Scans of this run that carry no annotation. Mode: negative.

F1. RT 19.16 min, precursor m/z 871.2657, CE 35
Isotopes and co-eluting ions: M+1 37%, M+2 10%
mz,intensity
435.0580,100

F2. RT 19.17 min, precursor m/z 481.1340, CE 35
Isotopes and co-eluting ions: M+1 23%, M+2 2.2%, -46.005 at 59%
mz,intensity
472.9798,100
464.0060,8
463.0269,4
459.9416,8
450.9752,6
446.0397,5
437.9717,5
436.0003,26
424.0608,10
301.1176,5

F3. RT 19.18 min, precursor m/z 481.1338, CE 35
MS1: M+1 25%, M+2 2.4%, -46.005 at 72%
mz,intensity
463.0485,20
435.0775,100

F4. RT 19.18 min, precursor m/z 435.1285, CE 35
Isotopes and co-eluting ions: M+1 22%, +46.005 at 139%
mz,intensity
313.1348,5
297.1533,7
289.0484,79
271.0525,38
137.0044,100
125.0889,5

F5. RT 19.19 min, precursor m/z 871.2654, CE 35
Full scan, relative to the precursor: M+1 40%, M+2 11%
mz,intensity
435.0785,100

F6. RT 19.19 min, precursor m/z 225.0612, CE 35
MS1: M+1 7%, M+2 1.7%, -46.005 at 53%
mz,intensity
178.9653,100

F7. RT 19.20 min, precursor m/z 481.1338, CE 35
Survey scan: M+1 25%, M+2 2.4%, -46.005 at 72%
mz,intensity
472.9151,100
463.8669,11
459.8908,8
451.0482,7
437.9926,6
437.0410,5
436.1665,12
424.1738,4

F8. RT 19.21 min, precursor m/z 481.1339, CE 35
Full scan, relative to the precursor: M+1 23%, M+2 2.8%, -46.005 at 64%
mz,intensity
463.0231,32
435.0624,100
355.1036,9

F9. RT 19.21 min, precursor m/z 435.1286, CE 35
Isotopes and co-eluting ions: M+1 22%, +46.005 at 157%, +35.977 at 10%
mz,intensity
313.1464,4
297.1035,8
289.0770,77
271.0319,38
137.0410,100
124.9848,5

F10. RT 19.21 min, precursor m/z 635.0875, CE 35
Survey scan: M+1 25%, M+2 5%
mz,intensity
465.0510,100

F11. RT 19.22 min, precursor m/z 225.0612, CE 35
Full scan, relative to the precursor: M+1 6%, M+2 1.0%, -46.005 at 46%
mz,intensity
178.9438,100

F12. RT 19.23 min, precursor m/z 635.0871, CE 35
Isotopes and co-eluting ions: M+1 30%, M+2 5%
mz,intensity
465.0657,100

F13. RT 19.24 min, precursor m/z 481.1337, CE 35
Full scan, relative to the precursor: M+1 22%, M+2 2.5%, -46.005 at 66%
mz,intensity
463.0389,71
435.0458,100
355.0007,12
283.0273,7
193.1313,4

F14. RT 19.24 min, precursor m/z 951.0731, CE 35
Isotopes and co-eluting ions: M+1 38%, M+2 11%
mz,intensity
932.7831,100

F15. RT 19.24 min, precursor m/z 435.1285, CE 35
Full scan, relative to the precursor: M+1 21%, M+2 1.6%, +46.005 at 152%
mz,intensity
313.0529,5
297.0438,9
289.0696,77
271.0264,36
137.0555,100
125.0973,5

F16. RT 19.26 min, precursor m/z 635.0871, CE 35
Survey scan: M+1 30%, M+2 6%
mz,intensity
465.0784,100

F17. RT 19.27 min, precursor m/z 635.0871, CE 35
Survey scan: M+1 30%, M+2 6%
mz,intensity
466.0570,100
465.2859,59

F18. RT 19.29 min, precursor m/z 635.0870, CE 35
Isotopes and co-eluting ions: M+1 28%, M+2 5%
mz,intensity
465.0221,100

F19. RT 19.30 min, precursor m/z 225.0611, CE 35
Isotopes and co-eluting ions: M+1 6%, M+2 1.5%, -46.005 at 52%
mz,intensity
178.9744,100

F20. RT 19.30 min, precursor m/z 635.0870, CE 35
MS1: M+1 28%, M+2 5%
mz,intensity
466.0833,100
465.2540,54

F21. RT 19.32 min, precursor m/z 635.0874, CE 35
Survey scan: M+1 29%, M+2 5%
mz,intensity
483.0978,8
465.0793,100

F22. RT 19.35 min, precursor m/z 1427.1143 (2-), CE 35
mz,intensity
1426.4594,100

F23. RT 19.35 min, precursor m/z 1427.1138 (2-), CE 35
mz,intensity
1428.4435,100

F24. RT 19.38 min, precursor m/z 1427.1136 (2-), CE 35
mz,intensity
1427.5018,100

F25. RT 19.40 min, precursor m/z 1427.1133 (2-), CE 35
mz,intensity
1427.6526,100

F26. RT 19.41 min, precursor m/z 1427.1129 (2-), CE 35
mz,intensity
1428.4023,100

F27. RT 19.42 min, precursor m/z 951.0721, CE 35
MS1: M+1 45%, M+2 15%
mz,intensity
932.8294,100

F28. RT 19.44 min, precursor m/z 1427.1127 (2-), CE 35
mz,intensity
1427.8738,100

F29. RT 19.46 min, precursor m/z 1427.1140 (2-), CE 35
mz,intensity
1427.7715,23
1426.9749,100

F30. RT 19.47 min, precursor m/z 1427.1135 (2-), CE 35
mz,intensity
1427.9137,100

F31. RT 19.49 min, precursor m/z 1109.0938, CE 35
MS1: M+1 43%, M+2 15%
mz,intensity
1048.7642,100
972.7664,47
935.0096,24
932.8982,12

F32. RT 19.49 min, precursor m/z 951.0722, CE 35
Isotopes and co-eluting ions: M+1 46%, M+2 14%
mz,intensity
934.8091,100

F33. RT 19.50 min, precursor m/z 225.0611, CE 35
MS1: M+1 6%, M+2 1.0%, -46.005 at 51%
mz,intensity
178.9663,100

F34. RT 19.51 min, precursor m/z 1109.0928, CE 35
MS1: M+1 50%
mz,intensity
1048.7504,100
972.8354,42
934.9702,29
932.8241,13

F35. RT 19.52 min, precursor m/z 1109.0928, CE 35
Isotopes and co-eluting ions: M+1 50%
mz,intensity
1049.8015,100
1049.0793,12
973.9149,34
973.2548,14
935.9865,23
935.1229,6
933.8892,11

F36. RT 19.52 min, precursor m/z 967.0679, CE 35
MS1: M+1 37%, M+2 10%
mz,intensity
948.7266,100
930.7048,4
904.8179,12

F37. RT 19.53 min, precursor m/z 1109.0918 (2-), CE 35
mz,intensity
1048.7622,100
972.8212,44
935.0460,22
934.4230,4
932.8511,13

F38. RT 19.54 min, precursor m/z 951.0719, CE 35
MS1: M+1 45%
mz,intensity
932.8060,100

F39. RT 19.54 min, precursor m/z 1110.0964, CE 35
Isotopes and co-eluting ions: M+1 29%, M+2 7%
mz,intensity
1049.8829,100
1048.9042,25
973.8544,41
972.8364,11
935.9819,24
935.0942,10
933.8882,12

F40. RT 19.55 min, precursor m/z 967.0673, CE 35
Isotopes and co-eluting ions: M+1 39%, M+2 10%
mz,intensity
948.7364,100
904.9444,12

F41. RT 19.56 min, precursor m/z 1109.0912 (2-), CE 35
mz,intensity
1048.7297,100
972.7841,42
934.8862,28
932.8986,13

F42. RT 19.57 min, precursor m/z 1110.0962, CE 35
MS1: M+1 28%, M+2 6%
mz,intensity
1049.8044,100
1049.0964,22
973.8961,43
972.9374,10
935.9767,23
935.1615,6
933.8850,12

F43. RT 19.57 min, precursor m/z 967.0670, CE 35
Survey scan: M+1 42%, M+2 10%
mz,intensity
948.7198,100
930.6933,5
904.8431,12

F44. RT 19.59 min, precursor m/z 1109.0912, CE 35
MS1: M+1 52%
mz,intensity
1048.7202,100
972.7651,44
934.8979,27
932.9583,11

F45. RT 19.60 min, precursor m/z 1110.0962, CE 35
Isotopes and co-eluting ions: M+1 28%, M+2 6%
mz,intensity
1049.8074,100
1048.8843,25
973.9261,39
972.9845,14
936.0458,24
935.0031,8
933.9460,12
932.9094,4

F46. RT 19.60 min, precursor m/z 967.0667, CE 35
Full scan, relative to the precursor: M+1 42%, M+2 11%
mz,intensity
948.6589,100
904.8012,13

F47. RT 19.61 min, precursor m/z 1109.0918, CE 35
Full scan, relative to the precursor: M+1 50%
mz,intensity
1048.7784,100
972.8256,41
934.8885,29
932.8950,13

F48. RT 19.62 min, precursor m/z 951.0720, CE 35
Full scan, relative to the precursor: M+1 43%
mz,intensity
932.8155,100

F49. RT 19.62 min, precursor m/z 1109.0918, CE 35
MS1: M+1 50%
mz,intensity
1049.6899,100
973.8628,35
973.1818,11
935.9905,21
935.1204,6
933.8861,11

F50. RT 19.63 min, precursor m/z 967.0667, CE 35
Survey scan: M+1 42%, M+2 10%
mz,intensity
948.6768,100
930.8044,4
905.0335,11

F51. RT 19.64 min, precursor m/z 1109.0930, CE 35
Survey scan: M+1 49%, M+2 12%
mz,intensity
1048.7599,100
972.8008,49
934.9197,26
932.8583,12

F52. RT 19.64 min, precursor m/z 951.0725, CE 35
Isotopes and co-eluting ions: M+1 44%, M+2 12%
mz,intensity
932.8088,100

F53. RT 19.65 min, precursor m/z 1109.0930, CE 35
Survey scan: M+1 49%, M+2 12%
mz,intensity
1049.8123,100
1049.1675,23
973.9607,44
973.1588,13
935.9192,24
935.1458,7
933.9323,14

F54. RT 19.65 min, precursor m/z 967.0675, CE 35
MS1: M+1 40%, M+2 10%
mz,intensity
948.7023,100
904.8434,13

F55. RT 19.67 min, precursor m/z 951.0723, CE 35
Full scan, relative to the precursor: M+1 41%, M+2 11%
mz,intensity
932.8268,100

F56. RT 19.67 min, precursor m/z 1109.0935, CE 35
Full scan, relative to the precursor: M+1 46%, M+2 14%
mz,intensity
1048.7192,100
990.7915,5
972.7849,51
934.8602,27
932.8798,14
671.0101,4

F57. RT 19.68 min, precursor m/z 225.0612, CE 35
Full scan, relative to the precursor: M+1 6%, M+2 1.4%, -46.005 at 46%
mz,intensity
178.9323,100

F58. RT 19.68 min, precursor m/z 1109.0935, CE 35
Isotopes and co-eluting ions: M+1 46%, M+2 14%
mz,intensity
1049.7079,100
991.8435,5
973.9446,40
973.1362,12
935.9484,21
935.1752,7
933.8756,14

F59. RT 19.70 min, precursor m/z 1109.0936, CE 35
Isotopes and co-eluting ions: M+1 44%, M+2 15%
mz,intensity
1048.7268,100
990.7976,7
972.7823,57
934.8367,31
932.8926,14

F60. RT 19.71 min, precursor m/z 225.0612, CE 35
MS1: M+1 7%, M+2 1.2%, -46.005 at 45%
mz,intensity
179.0695,100

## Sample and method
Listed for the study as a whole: Jatropha curcas, blank sample
Mass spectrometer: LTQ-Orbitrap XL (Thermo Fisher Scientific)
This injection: tissue: fruit; organism: Jatropha curcas; dev stage: stage 2
Project: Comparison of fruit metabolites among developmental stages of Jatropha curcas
